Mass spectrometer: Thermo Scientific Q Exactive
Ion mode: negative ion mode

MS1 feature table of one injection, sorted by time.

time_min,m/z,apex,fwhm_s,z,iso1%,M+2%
1.05,204.942,7.5e4,5,-,-,-
1.06,142.925,1.8e5,5,-,-,-
1.06,157.945,3.2e4,2,-,-,-
1.07,161.936,2.6e5,5,1,12,-
1.07,203.946,4.0e4,3,-,-,-
1.08,143.916,2.6e5,5,-,-,-
1.08,134.895,4.6e4,4,-,-,-
1.08,101.981,4.5e4,3,-,-,-
1.09,666.059,2.5e5,6,1,35,-
1.09,736.138,8.3e4,4,-,-,-
1.09,162.934,6.1e4,4,-,-,-
1.09,124.984,6.0e4,5,-,-,-
1.10,114.936,3.9e4,5,-,-,-
1.11,524.111,1.6e5,2,-,-,-
1.11,746.167,1.3e5,2,-,-,-
1.11,626.271,9.5e4,3,-,-,-
1.12,117.929,2.8e5,8,-,-,-
1.12,598.130,2.4e5,3,-,-,-
1.12,455.319,1.4e5,3,-,-,-
1.12,114.934,1.3e5,7,-,-,-
1.12,865.502,1.1e5,3,-,-,-
1.12,464.303,1.0e5,2,-,-,-
1.12,349.186,8.5e4,3,-,-,-
1.12,373.187,5.0e4,5,-,-,-
1.13,150.009,3.6e5,6,-,-,-
1.13,343.170,2.9e5,9,-,-,-
1.13,722.598,1.9e5,6,-,-,-
1.13,483.222,1.8e5,3,-,-,-
1.13,433.140,1.4e5,5,-,-,-
1.13,236.096,1.3e5,8,-,-,-
1.13,435.063,1.1e5,4,-,-,-
1.13,735.120,1.1e5,3,-,-,-
1.13,484.305,8.0e4,3,-,-,-
1.14,655.421,2.3e5,7,1,33,-
1.14,507.085,1.8e5,5,-,-,-
1.14,671.107,1.7e5,4,-,-,-
1.14,400.306,1.4e5,5,-,-,-
1.14,581.049,1.3e5,5,-,-,-
1.14,93.019,1.2e5,3,-,-,-
1.14,713.574,1.1e5,5,-,-,-
1.14,670.541,9.5e4,4,-,-,-
1.14,440.223,7.5e4,3,-,-,-
1.14,93.973,7.1e4,5,-,-,-
1.15,455.191,3.5e5,3,-,-,-
1.15,293.179,3.4e5,4,-,-,-
1.15,607.094,3.1e5,4,-,-,-
1.15,672.137,2.5e5,5,-,-,-
1.15,507.030,2.3e5,6,1,42,-
1.15,151.006,2.1e5,6,-,-,-
1.15,412.192,2.1e5,3,-,-,-
1.15,543.081,2.0e5,5,-,-,-
1.15,404.301,1.7e5,6,-,-,-
1.15,431.032,1.5e5,5,-,-,-
1.15,449.043,1.3e5,6,-,-,-
1.15,445.084,1.2e5,5,-,-,-
1.15,484.213,1.1e5,4,-,-,-
1.15,100.737,1.0e5,5,-,-,-
1.15,419.229,9.8e4,5,-,-,-
1.15,621.110,8.9e4,3,-,-,-
1.15,391.197,8.7e4,5,-,-,-
1.16,427.287,3.2e5,8,-,-,-
1.16,376.271,2.7e5,6,-,-,-
1.16,316.075,2.4e5,7,-,-,-
1.16,443.319,2.1e5,8,-,-,-
1.16,685.543,1.8e5,7,-,-,-
1.16,467.244,1.6e5,3,-,-,-
1.16,669.163,1.1e5,3,-,-,-
1.16,352.213,9.2e4,5,-,-,-
1.16,344.174,9.1e4,6,-,-,-
1.17,250.145,3.1e5,7,-,-,-
1.17,74.990,2.4e5,6,-,-,-
1.17,357.014,2.2e5,6,-,-,-
1.17,238.941,1.9e5,5,-,-,-
1.17,426.291,1.1e5,4,-,-,-
1.17,405.212,1.1e5,3,-,-,-
1.17,463.095,9.8e4,3,-,-,-
1.17,222.922,8.9e4,5,-,-,-
1.17,227.005,8.7e4,3,-,-,-
1.18,205.160,2.7e5,6,-,-,-
1.18,466.302,2.5e5,4,-,-,-
1.18,309.174,2.0e5,5,-,-,-
1.18,372.275,1.8e5,6,-,-,-
1.18,461.312,1.4e5,5,-,-,-
1.18,441.303,1.3e5,11,-,-,-
1.18,639.501,1.2e5,3,-,-,-
1.18,317.072,1.0e5,4,-,-,-
1.19,415.288,3.4e5,7,-,-,-
1.19,724.598,3.3e5,7,-,-,-
1.19,864.575,2.9e5,4,1,58,-
1.19,443.247,2.2e5,7,-,-,-
1.19,451.306,2.0e5,8,-,-,-
1.19,339.327,1.4e5,3,-,-,-
1.19,226.025,1.4e5,6,-,-,-
1.19,479.069,1.4e5,3,-,-,-
1.19,365.342,1.3e5,3,-,-,-
1.19,329.270,1.1e5,5,-,-,-
1.19,91.957,1.1e5,6,-,-,-
1.19,321.156,1.1e5,9,-,-,-
1.20,433.011,3.1e5,5,-,-,-
1.20,405.286,2.5e5,4,-,-,-
